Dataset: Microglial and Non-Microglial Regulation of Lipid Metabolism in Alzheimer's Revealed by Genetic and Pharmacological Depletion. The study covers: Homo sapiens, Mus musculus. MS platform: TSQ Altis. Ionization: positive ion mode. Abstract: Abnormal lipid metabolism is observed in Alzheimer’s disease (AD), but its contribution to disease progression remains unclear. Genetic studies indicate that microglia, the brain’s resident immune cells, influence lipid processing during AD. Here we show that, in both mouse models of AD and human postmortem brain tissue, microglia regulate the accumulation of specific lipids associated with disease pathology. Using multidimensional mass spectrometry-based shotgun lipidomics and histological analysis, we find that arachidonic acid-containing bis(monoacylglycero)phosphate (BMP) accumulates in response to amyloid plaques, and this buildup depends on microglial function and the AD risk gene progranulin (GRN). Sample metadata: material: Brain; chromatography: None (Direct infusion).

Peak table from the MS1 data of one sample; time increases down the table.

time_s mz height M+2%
375 689.9 2.4e5 -
375 935.9 2.4e5 -
375 993.9 2.2e5 -
376 934.5 2.6e5 -
376 755.9 2.4e5 -
376 977.4 2.3e5 -
376 836.0 2.3e5 -
376 951.8 2.1e5 -
376 971.9 2.0e5 -
376 980.6 2.3e5 -
376 727.8 1.9e5 -
377 863.2 2.6e5 -
377 911.8 2.5e5 -
377 872.9 2.5e5 -
377 633.5 2.4e5 -
377 986.4 2.4e5 -
377 877.8 2.0e5 -
378 960.6 2.6e5 -
378 919.9 1.9e5 -
378 944.2 1.3e5 -
379 865.8 2.6e5 -
379 924.4 2.6e5 -
379 993.4 2.2e5 -
379 958.2 1.9e5 -
379 940.0 1.6e5 -
380 715.7 2.2e5 -
380 956.5 2.0e5 -
381 905.4 2.3e5 -
382 702.1 2.7e5 -
382 716.1 2.6e5 -
382 996.1 2.4e5 -
382 966.8 2.3e5 -
382 875.9 1.9e5 -
383 686.0 2.6e5 -
383 826.9 2.3e5 -
384 861.0 2.6e5 -
384 988.9 2.3e5 -
384 750.8 2.3e5 -
384 919.1 2.0e5 -
384 970.4 2.7e5 -
